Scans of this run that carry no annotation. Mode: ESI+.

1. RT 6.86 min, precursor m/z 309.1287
strong (>30%): 309.131
medium (5-30%): 293.140 249.253 238.119 184.069 169.120 155.141 153.005 149.028 135.130 96.088
weak (<5%): 307.217

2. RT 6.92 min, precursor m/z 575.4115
strong (>30%): 575.411
medium (5-30%): 568.380 561.375 541.603 369.284 367.159 301.159 242.288 193.115 173.113 152.043 144.108 104.104 89.059

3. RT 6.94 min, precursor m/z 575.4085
strong (>30%): 575.411
medium (5-30%): 541.506 537.436 537.367 443.078 398.194 391.286 379.313 291.211 285.233 261.102 240.124 189.112 161.093

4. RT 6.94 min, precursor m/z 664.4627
strong (>30%): 664.463
medium (5-30%): 661.395 646.474 643.480 609.464 555.395 461.774 398.190 333.205 279.155 242.285 211.097 199.116 124.036

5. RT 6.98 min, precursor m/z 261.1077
strong (>30%): 261.107
medium (5-30%): 243.235 242.239 225.148 191.147 113.058

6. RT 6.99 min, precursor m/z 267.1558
strong (>30%): 267.153 249.144 205.144
medium (5-30%): 250.138 239.769 237.240 237.216 111.123 109.065

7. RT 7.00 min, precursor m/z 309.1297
strong (>30%): 309.130
medium (5-30%): 296.683 271.085 248.873 218.875 209.189 189.104 129.092
weak (<5%): 307.161 299.182 249.118 213.176 181.087 176.118

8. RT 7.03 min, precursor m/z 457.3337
strong (>30%): 455.349 439.354 392.728 307.049 289.178 262.072 239.041 227.082 203.178 122.069 107.085 101.058 99.130 85.100

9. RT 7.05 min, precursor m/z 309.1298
strong (>30%): 309.129
medium (5-30%): 173.134 158.049 97.063
weak (<5%): 293.281 293.181 210.151 206.123 181.092 141.976 137.132 109.106 104.861 82.077

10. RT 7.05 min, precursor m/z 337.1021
strong (>30%): 337.104
medium (5-30%): 262.175 222.196 163.091 121.103
weak (<5%): 166.049

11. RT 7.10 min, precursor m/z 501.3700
strong (>30%): 501.373
medium (5-30%): 469.255 441.336 387.200 343.056 288.201 265.105 263.196 211.181 190.160 181.120 127.073 109.100 98.106

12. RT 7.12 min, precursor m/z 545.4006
strong (>30%): 545.405
medium (5-30%): 511.966 503.610 497.697 476.048 451.295 386.249 375.213 365.293 258.279 231.104 221.112 164.989 93.065

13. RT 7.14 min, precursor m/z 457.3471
strong (>30%): 457.349
medium (5-30%): 449.298 424.320 421.314 401.319 329.221 325.291 320.185 299.120 294.181 285.175 245.204 217.143 151.112

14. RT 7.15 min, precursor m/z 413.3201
strong (>30%): 413.317 411.300
medium (5-30%): 411.271 411.161 401.160 382.710 369.161 306.135 249.175 227.136 175.063 161.128 125.129 121.031

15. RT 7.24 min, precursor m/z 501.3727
strong (>30%): 501.373
medium (5-30%): 499.404 499.375 484.377 483.311 467.314 355.278 293.208 255.173 227.127 165.085 145.080 101.058 95.093

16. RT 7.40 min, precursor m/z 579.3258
strong (>30%): 579.326 262.996 235.000
medium (5-30%): 577.416 505.256 501.382 451.218 450.196 449.192 245.030 219.012 216.990 207.007 180.986

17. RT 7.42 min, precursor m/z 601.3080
strong (>30%): 601.312
medium (5-30%): 545.249 528.244 471.174 315.097
weak (<5%): 546.251 527.240 499.232 445.182 427.189 259.032 241.022 229.194 123.081

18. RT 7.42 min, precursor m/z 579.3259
strong (>30%): 579.328 449.191 262.993 244.983 216.989 180.988
medium (5-30%): 523.264 505.256 349.178 273.082 264.005 235.000 219.002 217.158

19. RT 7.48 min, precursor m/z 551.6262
strong (>30%): 551.633 510.367 452.755 400.176 361.223 298.342 266.082 249.194 224.157 209.114
medium (5-30%): 549.411 349.269 299.348 193.187

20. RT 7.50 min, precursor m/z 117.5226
strong (>30%): 117.960

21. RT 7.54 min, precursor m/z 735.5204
strong (>30%): 735.519
medium (5-30%): 733.471 661.435 624.420 195.110 139.098
weak (<5%): 664.414 629.432 553.326 525.298 520.398 499.118 337.100 227.124

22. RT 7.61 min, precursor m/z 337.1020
strong (>30%): 337.104
medium (5-30%): 331.223 326.675 290.243 249.109 246.032 199.029

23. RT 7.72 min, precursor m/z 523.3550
strong (>30%): 523.360
medium (5-30%): 521.383 521.337 389.244 267.265 267.109 263.240 257.153 228.137 209.076 192.990 140.016 105.030 91.053

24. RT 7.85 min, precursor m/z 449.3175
strong (>30%): 447.342 431.774 396.320 387.258 319.214 289.202 223.168 216.167 213.942 206.115 205.121 198.086 158.029 119.087

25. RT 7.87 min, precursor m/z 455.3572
strong (>30%): 455.362 241.155 239.205 215.141 191.187
medium (5-30%): 329.182 317.232 245.202 243.205 213.161 186.133 171.096 169.086 165.145

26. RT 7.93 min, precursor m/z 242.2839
strong (>30%): 242.281
medium (5-30%): 224.112 207.140 185.148 164.010

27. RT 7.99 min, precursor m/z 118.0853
strong (>30%): 118.088

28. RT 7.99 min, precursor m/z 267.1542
strong (>30%): 267.154
medium (5-30%): 247.928 245.872

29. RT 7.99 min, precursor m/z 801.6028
strong (>30%): 272.702 233.176 231.195 214.154 173.152 117.092 115.111 115.071
medium (5-30%): 447.181 407.292 365.296 175.131 159.079 99.084

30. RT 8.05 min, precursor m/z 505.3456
strong (>30%): 505.352
medium (5-30%): 503.284 471.305 463.345 453.139 391.289 365.128 333.306 327.291 275.067 249.102 157.102 151.112 95.091

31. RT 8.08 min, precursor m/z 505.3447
strong (>30%): 505.347
medium (5-30%): 469.405 429.344 348.257 347.258 338.112 249.109 225.121 195.143
weak (<5%): 285.098

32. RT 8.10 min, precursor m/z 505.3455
strong (>30%): 505.352
medium (5-30%): 503.243 453.374 399.260 378.321 305.192 302.859 235.044 221.111 201.069 178.170 175.113 149.158 98.060

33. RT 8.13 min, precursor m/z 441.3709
strong (>30%): 441.366
medium (5-30%): 351.303 271.859 270.223 257.188 243.216 233.075 226.042 161.131 123.117 114.100 113.048 111.091 109.096

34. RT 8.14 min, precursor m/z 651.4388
strong (>30%): 651.444 153.074
medium (5-30%): 649.433 649.357 648.494 615.520 337.100 265.105 191.102 187.115 181.100 173.157 140.089 128.042

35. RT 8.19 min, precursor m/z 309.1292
strong (>30%): 309.131
medium (5-30%): 219.869 211.163 135.088
weak (<5%): 307.140 291.183 275.874 274.091 253.079 248.129 211.850 164.077

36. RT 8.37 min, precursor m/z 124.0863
strong (>30%): 124.087
medium (5-30%): 84.047

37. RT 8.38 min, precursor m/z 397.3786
strong (>30%): 397.379 175.157
medium (5-30%): 395.370 287.280 278.014 256.213 255.209 186.220 179.184 176.971 159.100 147.119 97.102 91.055

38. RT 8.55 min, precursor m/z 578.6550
strong (>30%): 578.657
medium (5-30%): 485.308 399.204 384.364 337.105 270.220 267.155 247.195 233.186 231.197 214.151 173.149 135.116 117.091

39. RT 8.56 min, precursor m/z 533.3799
strong (>30%): 533.379
medium (5-30%): 531.357 531.318 530.919 498.359 475.305 459.654 448.299 411.368 365.867 241.168 193.126 187.069 95.088

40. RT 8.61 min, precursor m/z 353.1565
strong (>30%): 353.155
medium (5-30%): 351.214 331.302 294.810 273.042 217.146 207.136 139.145 129.069 103.074
weak (<5%): 77.039

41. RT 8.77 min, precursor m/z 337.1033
strong (>30%): 337.103
medium (5-30%): 335.173 334.963 319.280 316.119 283.205 179.094 151.051 101.060
weak (<5%): 96.131

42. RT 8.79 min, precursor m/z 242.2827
strong (>30%): 242.281
medium (5-30%): 213.162 117.365

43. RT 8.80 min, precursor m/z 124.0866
strong (>30%): 124.086
medium (5-30%): 93.953

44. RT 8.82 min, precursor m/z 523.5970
strong (>30%): 523.601 233.172
medium (5-30%): 453.174 358.809 299.341 298.339 271.328 270.309 210.909 207.091 203.164 201.159 189.912 138.051

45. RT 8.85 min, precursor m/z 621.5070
strong (>30%): 621.506 619.446
medium (5-30%): 619.373 618.432 407.298 341.169 333.175 303.181 221.111 217.211 166.126 143.087 121.103 115.072

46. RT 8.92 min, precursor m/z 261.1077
strong (>30%): 261.111
medium (5-30%): 227.139 164.072 153.595

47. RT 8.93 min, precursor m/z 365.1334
strong (>30%): 365.137
medium (5-30%): 349.143 242.856 218.007 199.024 169.042 99.047
weak (<5%): 184.886

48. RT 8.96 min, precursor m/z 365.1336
strong (>30%): 365.137
medium (5-30%): 363.186 360.342 350.278 350.189 223.162 184.888 138.979 117.098

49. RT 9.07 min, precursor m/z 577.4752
strong (>30%): 577.479 175.133 117.093 115.111
medium (5-30%): 575.419 563.370 367.274 291.221 290.199 233.171 191.166 173.151 173.118 115.077

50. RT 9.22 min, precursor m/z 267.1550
strong (>30%): 267.155
medium (5-30%): 251.065 249.147 212.151 186.008 106.964
weak (<5%): 125.062

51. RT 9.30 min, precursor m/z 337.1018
strong (>30%): 335.188 335.159 276.165

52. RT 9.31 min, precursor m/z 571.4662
strong (>30%): 411.361
medium (5-30%): 557.513 551.160 528.928 511.014 414.743 413.365 412.362 395.389 286.260 262.072 173.155 155.089 80.950

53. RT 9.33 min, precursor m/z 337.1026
strong (>30%): 337.104
medium (5-30%): 335.174 319.196 292.159 289.104 208.918

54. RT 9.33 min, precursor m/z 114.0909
strong (>30%): 114.093
medium (5-30%): 114.030 113.073

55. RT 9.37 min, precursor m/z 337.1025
strong (>30%): 337.103
medium (5-30%): 335.265 335.195 319.213 277.174 259.239 253.151 227.139 222.193 190.910

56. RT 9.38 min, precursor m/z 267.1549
strong (>30%): 267.156
medium (5-30%): 249.159 249.105 209.113 167.090 80.944

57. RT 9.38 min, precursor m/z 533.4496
strong (>30%): 533.451
medium (5-30%): 531.353 531.280 323.175 295.148 291.125 281.224 269.108 262.107 249.143 237.182 228.106 195.104 165.134

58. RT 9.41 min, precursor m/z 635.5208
strong (>30%): 635.520
medium (5-30%): 633.501 626.985 613.011 467.301 438.285 411.358 391.289 337.101 298.786 233.172 185.118 133.086 80.950

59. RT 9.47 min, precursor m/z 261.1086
strong (>30%): 261.110
medium (5-30%): 228.170 219.858 203.065 191.902 109.100

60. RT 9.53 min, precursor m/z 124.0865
strong (>30%): 124.086
medium (5-30%): 123.962 123.092
weak (<5%): 124.138

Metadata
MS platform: maXis
Study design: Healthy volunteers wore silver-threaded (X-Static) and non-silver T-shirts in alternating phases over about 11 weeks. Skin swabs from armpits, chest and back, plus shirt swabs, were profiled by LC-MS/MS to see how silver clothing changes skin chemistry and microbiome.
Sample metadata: method: reverse phase C18, positive ESI, Maxis Impact II; run type: blank
Dataset: Lululemon clothes study
Tags: clothes, beauty
